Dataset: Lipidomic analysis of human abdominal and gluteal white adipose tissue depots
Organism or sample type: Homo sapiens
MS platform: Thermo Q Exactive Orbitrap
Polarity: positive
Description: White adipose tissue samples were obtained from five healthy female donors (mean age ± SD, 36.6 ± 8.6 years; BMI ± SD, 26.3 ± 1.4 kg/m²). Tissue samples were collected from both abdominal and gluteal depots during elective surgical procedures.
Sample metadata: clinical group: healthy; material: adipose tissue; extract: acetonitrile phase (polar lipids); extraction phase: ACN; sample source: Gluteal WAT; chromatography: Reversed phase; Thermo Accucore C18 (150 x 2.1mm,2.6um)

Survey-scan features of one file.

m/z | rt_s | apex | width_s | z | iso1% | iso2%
666.6406 | 734 | 1.3e5 | 19 | - | - | -
550.4182 | 734 | 1.2e5 | 113 | - | - | -
960.7066 | 734 | 1.2e5 | 16 | - | - | -
882.4800 | 734 | 1.2e5 | 11 | - | - | -
682.3655 | 734 | 1.2e5 | 137 | - | - | -
955.7603 | 734 | 1.2e5 | 19 | - | - | -
696.5804 | 734 | 1.0e5 | 21 | - | - | -
527.4050 | 734 | 8.4e4 | 48 | - | - | -
573.4935 | 734 | 7.8e4 | 16 | - | - | -
360.1513 | 734 | 6.5e4 | 29 | - | - | -
404.3017 | 734 | 6.4e4 | 24 | - | - | -
771.6385 | 736 | 3.5e5 | 21 | - | - | -
822.6004 | 736 | 1.9e5 | 13 | - | - | -
266.1732 | 736 | 1.5e5 | 121 | - | - | -
537.3574 | 736 | 1.3e5 | 107 | - | - | -
836.5755 | 736 | 1.2e5 | 19 | - | - | -
294.2410 | 736 | 1.1e5 | 110 | - | - | -
676.5287 | 739 | 3.0e5 | 13 | - | - | -
416.3745 | 739 | 1.7e5 | 248 | - | - | -
522.3857 | 739 | 1.2e5 | 121 | - | - | -
464.3751 | 739 | 1.1e5 | 245 | - | - | -
641.5135 | 742 | 5.7e5 | 13 | 1 | 42 | -
864.6507 | 742 | 1.5e5 | 19 | 1 | 61 | -
700.5751 | 742 | 1.1e5 | 40 | - | - | -
772.5448 | 742 | 9.7e4 | 11 | - | - | -
375.3227 | 742 | 8.2e4 | 186 | - | - | -
732.5917 | 744 | 3.3e5 | 24 | 1 | 42 | -
358.2018 | 744 | 2.4e5 | 497 | - | - | -
317.8863 | 744 | 8.0e4 | 117 | - | - | -
824.6521 | 744 | 6.7e4 | 33 | - | - | -
399.1790 | 747 | 3.9e5 | 286 | - | - | -
324.2176 | 747 | 1.2e5 | 666 | - | - | -
637.9712 | 747 | 8.6e4 | 19 | - | - | -
593.9454 | 747 | 7.7e4 | 19 | - | - | -
356.9104 | 747 | 7.5e4 | 414 | - | - | -
328.2487 | 747 | 7.2e4 | 998 | - | - | -
605.4770 | 750 | 4.9e5 | 27 | 1 | 38 | -
631.4928 | 750 | 2.6e5 | 16 | - | - | -
626.5374 | 750 | 2.3e5 | 19 | - | - | -
621.4515 | 750 | 1.6e5 | 19 | - | - | -
574.5419 | 750 | 1.2e5 | 11 | - | - | -
654.5696 | 750 | 7.7e4 | 16 | - | - | -
629.5564 | 750 | 7.4e4 | 32 | - | - | -
253.1804 | 750 | 6.4e4 | 51 | - | - | -
411.1200 | 750 | 5.6e4 | 27 | - | - | -
939.7642 | 752 | 4.5e5 | 11 | 1 | 62 | -
600.5214 | 752 | 4.4e5 | 32 | 1 | 41 | -
840.5118 | 752 | 2.3e5 | 11 | - | - | -
934.8097 | 752 | 1.9e5 | 11 | - | - | -
784.6241 | 752 | 9.2e4 | 38 | - | - | -
459.3033 | 752 | 7.3e4 | 43 | - | - | -
430.2444 | 755 | 1.9e5 | 908 | - | - | -
738.5431 | 755 | 1.3e5 | 33 | - | - | -
913.7479 | 758 | 2.3e5 | 11 | - | - | -
901.6385 | 758 | 1.4e5 | 27 | - | - | -
358.1514 | 758 | 5.7e4 | 25 | - | - | -
772.5871 | 761 | 3.2e5 | 17 | 1 | 60 | -
577.4813 | 761 | 7.5e4 | 11 | - | - | -
330.2645 | 761 | 6.5e4 | 68 | - | - | -
778.5764 | 763 | 3.9e5 | 14 | - | - | -
826.5736 | 763 | 1.9e5 | 19 | 1 | 50 | -
946.5758 | 763 | 1.7e5 | 16 | 1 | 59 | -
895.5776 | 763 | 1.3e5 | 22 | - | - | -
868.5570 | 763 | 1.1e5 | 11 | - | - | -
734.6052 | 763 | 7.6e4 | 11 | - | - | -
1014.5630 | 763 | 7.2e4 | 11 | - | - | -
557.4461 | 763 | 6.0e4 | 22 | - | - | -
800.5573 | 766 | 9.8e4 | 11 | - | - | -
474.3802 | 766 | 6.7e4 | 19 | - | - | -
514.8778 | 766 | 6.0e4 | 16 | - | - | -
527.4056 | 769 | 7.5e4 | 275 | - | - | -
922.2920 | 772 | 4.9e5 | 14 | 1 | 81 | 70
776.5575 | 772 | 3.4e5 | 16 | 1 | 49 | -
798.5396 | 772 | 1.8e5 | 14 | - | - | -
684.5796 | 772 | 1.1e5 | 51 | - | - | -
852.5699 | 772 | 9.6e4 | 16 | - | - | -
372.1368 | 772 | 9.4e4 | 585 | - | - | -
358.3688 | 772 | 9.2e4 | 473 | - | - | -
374.0640 | 772 | 6.9e4 | 312 | - | - | -
807.5663 | 774 | 2.8e5 | 14 | - | - | -
603.4975 | 774 | 9.6e4 | 11 | - | - | -
823.6412 | 774 | 9.4e4 | 16 | - | - | -
261.0931 | 774 | 7.2e4 | 187 | - | - | -
571.9324 | 774 | 7.2e4 | 62 | - | - | -
315.2536 | 774 | 6.4e4 | 19 | - | - | -
849.6082 | 777 | 2.6e5 | 19 | 1 | 40 | -
858.5220 | 777 | 2.4e5 | 13 | - | - | -
945.7126 | 777 | 1.6e5 | 14 | - | - | -
797.5901 | 777 | 1.5e5 | 13 | - | - | -
609.5944 | 777 | 1.3e5 | 11 | - | - | -
917.5970 | 777 | 1.0e5 | 13 | - | - | -
712.6109 | 777 | 8.4e4 | 103 | - | - | -
866.5975 | 777 | 6.5e4 | 11 | - | - | -
875.6238 | 780 | 1.8e5 | 19 | 1 | 46 | -
577.4816 | 780 | 1.1e5 | 11 | - | - | -
429.3738 | 780 | 7.1e4 | 35 | - | - | -
615.4882 | 780 | 6.9e4 | 14 | - | - | -
285.2429 | 780 | 6.4e4 | 22 | - | - | -
385.2355 | 780 | 6.0e4 | 73 | - | - | -
918.6966 | 782 | 5.6e5 | 13 | 1 | 69 | -
720.5548 | 782 | 1.4e5 | 16 | - | - | -
848.6550 | 782 | 1.2e5 | 19 | - | - | -
773.5486 | 782 | 7.4e4 | 251 | - | - | -
470.3333 | 782 | 6.3e4 | 19 | - | - | -
404.3014 | 782 | 6.2e4 | 35 | - | - | -
515.4135 | 782 | 5.9e4 | 27 | - | - | -
714.5898 | 785 | 1.7e5 | 16 | - | - | -
619.4922 | 785 | 1.5e5 | 19 | - | - | -
614.5366 | 785 | 1.2e5 | 49 | - | - | -
872.6390 | 785 | 7.9e4 | 11 | - | - | -
615.9589 | 785 | 7.6e4 | 211 | - | - | -
492.8858 | 785 | 5.8e4 | 30 | - | - | -
475.4158 | 788 | 3.9e5 | 13 | 1 | 33 | -
419.3527 | 788 | 1.5e5 | 11 | - | - | -
734.6066 | 788 | 7.5e4 | 19 | - | - | -
802.5742 | 790 | 3.0e5 | 13 | - | - | -
365.1064 | 790 | 2.9e5 | 842 | - | - | -
1134.7909 | 790 | 2.7e5 | 13 | 1 | 67 | -
776.6181 | 790 | 2.6e5 | 21 | 1 | 47 | -
414.1840 | 790 | 8.6e4 | 462 | - | - | -
831.6971 | 793 | 2.9e5 | 19 | 1 | 56 | -
756.6363 | 793 | 1.2e5 | 41 | - | - | -
822.6527 | 793 | 1.1e5 | 13 | - | - | -
825.6895 | 796 | 1.9e5 | 30 | 1 | 50 | -
385.8739 | 796 | 6.6e4 | 111 | - | - | -
494.8312 | 796 | 6.5e4 | 79 | - | - | -
806.6080 | 798 | 2.1e5 | 14 | - | - | -
530.5163 | 798 | 8.8e4 | 11 | - | - | -
368.8836 | 801 | 1.8e5 | 460 | - | - | -
850.6719 | 801 | 1.5e5 | 27 | 1 | 54 | -
436.8720 | 801 | 1.4e5 | 449 | - | - | -
840.6496 | 801 | 1.1e5 | 19 | - | - | -
986.7243 | 804 | 5.6e5 | 14 | 1 | 71 | -
846.6246 | 804 | 4.9e5 | 16 | 1 | 55 | -
868.6063 | 804 | 1.2e5 | 16 | - | - | -
936.7083 | 804 | 1.2e5 | 11 | - | - | -
504.8613 | 804 | 1.1e5 | 316 | - | - | -
822.6375 | 807 | 1.0e5 | 11 | 1 | 58 | -
802.6342 | 809 | 3.8e5 | 22 | 1 | 55 | -
300.8961 | 809 | 2.3e5 | 489 | - | - | -
818.1909 | 809 | 1.5e5 | 19 | - | - | -
819.1916 | 809 | 1.4e5 | 14 | 1 | 81 | -
876.6886 | 809 | 9.2e4 | 16 | - | - | -
572.8489 | 809 | 8.1e4 | 371 | - | - | -
526.3631 | 809 | 7.0e4 | 68 | - | - | -
640.8358 | 809 | 5.8e4 | 63 | - | - | -
459.3035 | 809 | 5.3e4 | 16 | - | - | -
638.5738 | 812 | 5.0e5 | 14 | 1 | 43 | -
643.5292 | 812 | 4.6e5 | 14 | 1 | 41 | -
603.5237 | 812 | 4.0e5 | 14 | 1 | 39 | -
596.6111 | 812 | 2.0e5 | 11 | - | - | -
698.5948 | 812 | 1.5e5 | 33 | 1 | 46 | -
424.8982 | 812 | 1.0e5 | 353 | - | - | -
306.8525 | 812 | 7.8e4 | 117 | - | - | -
483.6484 | 812 | 6.6e4 | 33 | - | - | -
480.8423 | 812 | 6.3e4 | 24 | - | - | -
464.8958 | 812 | 6.3e4 | 65 | - | - | -
409.2728 | 812 | 5.5e4 | 43 | - | - | -
293.1740 | 812 | 5.0e4 | 44 | - | - | -
762.6559 | 815 | 1.7e5 | 19 | - | - | -
667.5291 | 815 | 1.4e5 | 11 | - | - | -
290.8673 | 815 | 1.1e5 | 383 | - | - | -
838.8405 | 815 | 6.0e4 | 32 | - | - | -
1130.7571 | 817 | 2.7e5 | 11 | 1 | 69 | -
340.3945 | 817 | 6.3e4 | 79 | - | - | -
612.5581 | 820 | 4.3e5 | 16 | 1 | 42 | -
962.7240 | 820 | 2.2e5 | 14 | - | - | -
802.5754 | 820 | 1.5e5 | 14 | - | - | -
826.6669 | 820 | 1.0e5 | 19 | 1 | 61 | -
805.6812 | 820 | 9.7e4 | 16 | - | - | -
626.8468 | 820 | 5.8e4 | 33 | - | - | -
795.6393 | 823 | 3.4e5 | 22 | 1 | 45 | -
774.5414 | 823 | 3.3e5 | 16 | 1 | 50 | -
824.6549 | 823 | 1.5e5 | 52 | - | - | -
842.5279 | 823 | 1.2e5 | 11 | - | - | -
426.8429 | 823 | 7.8e4 | 455 | - | - | -
457.2746 | 823 | 6.7e4 | 321 | - | - | -
821.6527 | 826 | 4.0e5 | 25 | 1 | 51 | -
385.2107 | 826 | 1.5e5 | 359 | - | - | -
591.4976 | 828 | 2.8e5 | 16 | - | - | -
654.5690 | 828 | 1.4e5 | 24 | 1 | 52 | -
659.5247 | 828 | 1.2e5 | 19 | - | - | -
659.4836 | 828 | 8.7e4 | 411 | - | - | -
852.6857 | 828 | 6.6e4 | 11 | - | - | -
628.5528 | 831 | 4.6e5 | 22 | 1 | 40 | -
633.5085 | 831 | 3.3e5 | 19 | 1 | 47 | -
704.5558 | 831 | 1.5e5 | 14 | - | - | -
748.6229 | 834 | 4.2e5 | 27 | 1 | 50 | -
996.3115 | 834 | 3.2e5 | 11 | 1 | 80 | 79
774.6333 | 834 | 2.4e5 | 13 | 1 | 78 | -
941.7804 | 834 | 1.4e5 | 11 | - | - | -
330.2646 | 834 | 6.0e4 | 35 | - | - | -
348.9911 | 834 | 5.2e4 | 27 | - | - | -
483.9824 | 834 | 5.1e4 | 16 | - | - | -
903.6562 | 837 | 4.3e5 | 21 | 1 | 51 | -
756.5923 | 837 | 2.2e5 | 27 | 1 | 59 | -
971.6451 | 837 | 1.7e5 | 16 | 1 | 50 | -
839.6833 | 837 | 1.3e5 | 13 | - | - | -
893.6272 | 837 | 9.0e4 | 24 | - | - | -
920.6456 | 837 | 8.5e4 | 11 | - | - | -
492.8858 | 837 | 5.8e4 | 162 | - | - | -
371.1022 | 837 | 5.4e4 | 11 | - | - | -
481.4744 | 839 | 3.1e5 | 11 | 1 | 35 | -
615.4870 | 839 | 6.6e4 | 63 | - | - | -
306.2434 | 839 | 5.2e4 | 30 | - | - | -
946.7240 | 842 | 2.8e5 | 16 | 1 | 64 | -
646.6154 | 842 | 2.5e5 | 13 | - | - | -
668.5977 | 842 | 2.2e5 | 13 | - | - | -
968.7048 | 842 | 9.3e4 | 11 | - | - | -
970.7293 | 845 | 5.6e5 | 13 | 1 | 72 | 27
623.3062 | 845 | 5.9e4 | 24 | - | - | -
920.7140 | 847 | 2.5e5 | 11 | 1 | 57 | -
797.6273 | 847 | 1.7e5 | 27 | - | - | -
726.6256 | 847 | 8.3e4 | 60 | - | - | -
301.9012 | 847 | 5.1e4 | 27 | - | - | -
816.6492 | 850 | 4.4e5 | 33 | 1 | 46 | 16
792.6730 | 850 | 1.0e5 | 16 | 1 | 61 | -
561.1110 | 850 | 5.9e4 | 24 | - | - | -
766.6569 | 853 | 1.1e5 | 22 | 1 | 56 | -
1122.7904 | 855 | 2.4e5 | 14 | 1 | 68 | -
849.6831 | 858 | 1.2e5 | 30 | - | - | -
946.7271 | 861 | 2.1e5 | 14 | 1 | 68 | -
774.6041 | 861 | 2.0e5 | 19 | 1 | 56 | -
791.6372 | 861 | 1.7e5 | 22 | - | - | -
740.6413 | 861 | 1.3e5 | 25 | 1 | 53 | -
571.9325 | 861 | 6.7e4 | 35 | - | - | -
701.4112 | 864 | 1.8e5 | 19 | 1 | 46 | -
1013.6147 | 864 | 1.4e5 | 19 | - | - | -
681.4215 | 864 | 1.3e5 | 16 | - | - | -
825.6252 | 864 | 9.7e4 | 14 | - | - | -
839.6825 | 864 | 7.1e4 | 16 | - | - | -
659.9849 | 864 | 6.2e4 | 19 | - | - | -
531.4095 | 864 | 6.0e4 | 309 | - | - | -
459.3034 | 864 | 5.8e4 | 143 | - | - | -
505.3916 | 864 | 5.7e4 | 59 | - | - | -
877.6401 | 866 | 5.2e5 | 22 | 1 | 56 | 17
945.6273 | 866 | 2.1e5 | 24 | 1 | 67 | -
894.6312 | 866 | 1.4e5 | 24 | - | - | -
787.7315 | 866 | 1.3e5 | 19 | - | - | -
867.6103 | 866 | 1.0e5 | 19 | - | - | -
294.2412 | 866 | 6.4e4 | 97 | - | - | -
474.3805 | 866 | 6.3e4 | 119 | - | - | -
340.3947 | 866 | 5.2e4 | 49 | - | - | -
620.6000 | 869 | 1.5e5 | 11 | - | - | -
642.5829 | 869 | 1.5e5 | 11 | - | - | -
363.2287 | 869 | 6.5e4 | 70 | - | - | -
483.9828 | 869 | 6.1e4 | 140 | - | - | -
322.1866 | 869 | 5.8e4 | 27 | - | - | -
592.5435 | 869 | 5.5e4 | 40 | - | - | -
272.9452 | 872 | 1.2e5 | 591 | - | - | -
817.7076 | 872 | 1.2e5 | 27 | - | - | -
838.6822 | 872 | 7.2e4 | 19 | - | - | -
295.2126 | 872 | 5.2e4 | 51 | - | - | -
782.5819 | 874 | 2.1e5 | 11 | - | - | -
816.5706 | 874 | 9.5e4 | 572 | - | - | -
390.3227 | 874 | 4.6e4 | 33 | - | - | -
784.6685 | 877 | 3.7e5 | 13 | - | - | -
806.6501 | 877 | 2.7e5 | 13 | - | - | -
787.5428 | 877 | 1.7e5 | 11 | - | - | -
765.5586 | 877 | 1.6e5 | 11 | - | - | -
470.3339 | 877 | 5.8e4 | 108 | - | - | -
576.5371 | 877 | 5.4e4 | 19 | - | - | -
370.2959 | 877 | 4.7e4 | 11 | - | - | -
874.6559 | 880 | 9.6e4 | 19 | - | - | -
426.2194 | 880 | 4.8e4 | 21 | - | - | -
878.7034 | 882 | 1.7e5 | 21 | 1 | 51 | -
964.7402 | 882 | 1.5e5 | 11 | - | - | -
285.3353 | 882 | 5.5e4 | 27 | - | - | -
698.5946 | 882 | 5.4e4 | 16 | - | - | -
453.1672 | 882 | 4.5e4 | 19 | - | - | -
637.9719 | 885 | 5.7e4 | 40 | - | - | -
453.8629 | 885 | 5.2e4 | 13 | - | - | -
627.2386 | 885 | 5.0e4 | 27 | - | - | -
1070.3316 | 891 | 1.4e5 | 11 | - | - | -
376.2707 | 891 | 5.3e4 | 21 | - | - | -
1136.8071 | 893 | 4.4e5 | 16 | 1 | 72 | 24
1158.7886 | 893 | 2.1e5 | 13 | 1 | 76 | -
409.2728 | 893 | 6.5e4 | 38 | - | - | -
507.8609 | 896 | 5.4e4 | 49 | - | - | -
726.6252 | 899 | 5.5e4 | 38 | - | - | -
601.5243 | 899 | 5.4e4 | 60 | - | - | -
758.6081 | 901 | 1.7e5 | 24 | 1 | 48 | -
854.7019 | 901 | 1.1e5 | 27 | - | - | -
358.8548 | 901 | 8.7e4 | 406 | - | - | -
371.1022 | 901 | 5.3e4 | 97 | - | - | -
252.0509 | 901 | 4.9e4 | 32 | - | - | -
638.6579 | 904 | 4.2e5 | 13 | 1 | 43 | -
791.6920 | 904 | 9.2e4 | 16 | - | - | -
683.6041 | 904 | 6.0e4 | 41 | - | - | -
385.8740 | 904 | 5.7e4 | 159 | - | - | -
836.7336 | 904 | 5.4e4 | 19 | - | - | -
283.2270 | 904 | 5.0e4 | 135 | - | - | -
532.8835 | 904 | 4.8e4 | 49 | - | - | -
661.5399 | 907 | 1.4e5 | 35 | 1 | 40 | -
483.6482 | 907 | 7.3e4 | 197 | - | - | -
833.7132 | 907 | 7.1e4 | 13 | - | - | -
408.9198 | 907 | 6.8e4 | 705 | - | - | -
626.5376 | 907 | 5.8e4 | 19 | - | - | -
682.3654 | 907 | 5.5e4 | 27 | - | - | -
267.1591 | 907 | 5.1e4 | 30 | - | - | -
656.5835 | 909 | 2.1e5 | 38 | 1 | 38 | -
891.6567 | 909 | 1.8e5 | 27 | 1 | 49 | -
959.6432 | 909 | 6.9e4 | 16 | - | - | -
396.9079 | 909 | 4.8e4 | 21 | - | - | -
375.3230 | 909 | 4.8e4 | 24 | - | - | -
852.6870 | 912 | 6.8e4 | 13 | - | - | -
876.8036 | 912 | 5.7e4 | 54 | - | - | -
298.2464 | 912 | 4.7e4 | 145 | - | - | -
333.3356 | 912 | 4.6e4 | 21 | - | - | -
619.5292 | 915 | 2.0e5 | 16 | - | - | -
665.5527 | 915 | 1.3e5 | 11 | - | - | -
614.5740 | 915 | 7.7e4 | 11 | - | - | -
571.9329 | 915 | 5.4e4 | 30 | - | - | -
684.6148 | 915 | 5.0e4 | 27 | - | - | -
798.6840 | 917 | 1.1e5 | 11 | - | - | -
687.5553 | 917 | 7.7e4 | 38 | - | - | -
356.3896 | 917 | 5.4e4 | 19 | - | - | -
550.4185 | 917 | 4.4e4 | 22 | - | - | -
648.6310 | 920 | 1.2e5 | 27 | - | - | -
454.8668 | 920 | 4.7e4 | 19 | - | - | -
841.7205 | 923 | 1.5e5 | 33 | 1 | 54 | -
672.5268 | 923 | 5.2e4 | 59 | - | - | -
363.2287 | 923 | 5.0e4 | 27 | - | - | -
631.8106 | 923 | 4.9e4 | 22 | - | - | -
575.1269 | 923 | 4.2e4 | 13 | - | - | -
708.6155 | 925 | 9.5e4 | 24 | - | - | -
713.5712 | 925 | 8.2e4 | 22 | - | - | -
439.1515 | 928 | 1.1e5 | 879 | - | - | -
317.8864 | 928 | 7.0e4 | 178 | - | - | -
427.2467 | 928 | 4.8e4 | 16 | - | - | -
682.6007 | 931 | 1.4e5 | 54 | - | - | -
421.3364 | 931 | 5.5e4 | 25 | - | - | -
855.8310 | 931 | 4.4e4 | 19 | - | - | -
537.5732 | 934 | 1.6e5 | 14 | - | - | -
541.4521 | 934 | 4.9e4 | 68 | - | - | -
481.2855 | 937 | 5.1e4 | 41 | - | - | -
476.9077 | 937 | 4.7e4 | 25 | - | - | -
494.8314 | 939 | 6.8e4 | 255 | - | - | -
271.1898 | 939 | 5.1e4 | 49 | - | - | -
366.1097 | 939 | 4.6e4 | 14 | - | - | -
659.5165 | 942 | 4.7e4 | 14 | - | - | -
782.5853 | 945 | 3.5e5 | 11 | 1 | 42 | -
787.5401 | 945 | 3.3e5 | 13 | 1 | 50 | -
692.6571 | 945 | 9.6e4 | 16 | - | - | -
356.3895 | 945 | 5.4e4 | 38 | - | - | -
333.3354 | 945 | 4.7e4 | 19 | - | - | -
648.6312 | 947 | 1.3e5 | 11 | - | - | -
622.6151 | 947 | 1.1e5 | 13 | - | - | -
973.6591 | 947 | 1.1e5 | 27 | 1 | 51 | -
644.5970 | 947 | 1.1e5 | 11 | - | - | -
312.2537 | 947 | 6.4e4 | 293 | - | - | -
867.7848 | 947 | 5.0e4 | 40 | - | - | -
353.2693 | 947 | 4.9e4 | 49 | - | - | -
905.6708 | 950 | 2.2e5 | 24 | 1 | 57 | -
815.7823 | 950 | 7.7e4 | 16 | - | - | -
895.6421 | 950 | 5.7e4 | 11 | - | - | -
876.8030 | 950 | 5.5e4 | 32 | - | - | -
550.4179 | 950 | 4.3e4 | 16 | - | - | -
659.9855 | 950 | 4.2e4 | 13 | - | - | -
812.7022 | 953 | 1.6e5 | 11 | - | - | -
834.6814 | 953 | 1.4e5 | 13 | - | - | -
592.5429 | 953 | 6.4e4 | 40 | - | - | -
682.3646 | 953 | 5.6e4 | 16 | - | - | -
453.1671 | 953 | 5.1e4 | 57 | - | - | -
255.1962 | 953 | 4.9e4 | 43 | - | - | -
409.2728 | 956 | 5.7e4 | 121 | - | - | -
464.8956 | 958 | 8.0e4 | 749 | - | - | -
270.3163 | 958 | 4.9e4 | 24 | - | - | -
637.9721 | 961 | 5.9e4 | 32 | - | - | -
698.5950 | 961 | 5.4e4 | 24 | - | - | -
593.9458 | 963 | 5.7e4 | 49 | - | - | -
370.2959 | 963 | 5.2e4 | 100 | - | - | -
270.2150 | 963 | 4.6e4 | 38 | - | - | -
426.2193 | 966 | 4.1e4 | 22 | - | - | -
829.7181 | 969 | 5.5e5 | 43 | 1 | 51 | 16
721.6130 | 971 | 4.0e5 | 13 | 1 | 44 | -
743.5952 | 971 | 2.3e5 | 13 | - | - | -
255.9787 | 971 | 4.8e4 | 59 | - | - | -
980.2808 | 974 | 4.1e5 | 13 | 1 | 94 | 90
851.6995 | 974 | 5.6e4 | 24 | - | - | -
294.2413 | 974 | 4.8e4 | 16 | - | - | -
352.1037 | 974 | 4.3e4 | 35 | - | - | -
300.2176 | 974 | 4.2e4 | 16 | - | - | -
676.6624 | 980 | 6.3e4 | 11 | - | - | -
631.8108 | 980 | 5.5e4 | 35 | - | - | -
432.3332 | 980 | 4.6e4 | 30 | - | - | -
629.0987 | 982 | 4.1e4 | 32 | - | - | -
576.5374 | 985 | 5.0e4 | 32 | - | - | -
341.2330 | 985 | 4.6e4 | 24 | - | - | -
301.2938 | 985 | 4.6e4 | 22 | - | - | -
684.6154 | 988 | 1.7e5 | 43 | 1 | 45 | -
654.5690 | 988 | 4.8e4 | 128 | - | - | -
340.3946 | 990 | 5.1e4 | 41 | - | - | -
421.3366 | 990 | 4.7e4 | 22 | - | - | -
357.1479 | 993 | 3.2e5 | 998 | - | - | -
736.6469 | 993 | 1.8e5 | 24 | 1 | 52 | -
741.6028 | 993 | 1.7e5 | 22 | 1 | 37 | -
689.5707 | 993 | 1.1e5 | 38 | - | - | -
252.0509 | 993 | 5.7e4 | 65 | - | - | -
575.1266 | 993 | 5.0e4 | 65 | - | - | -
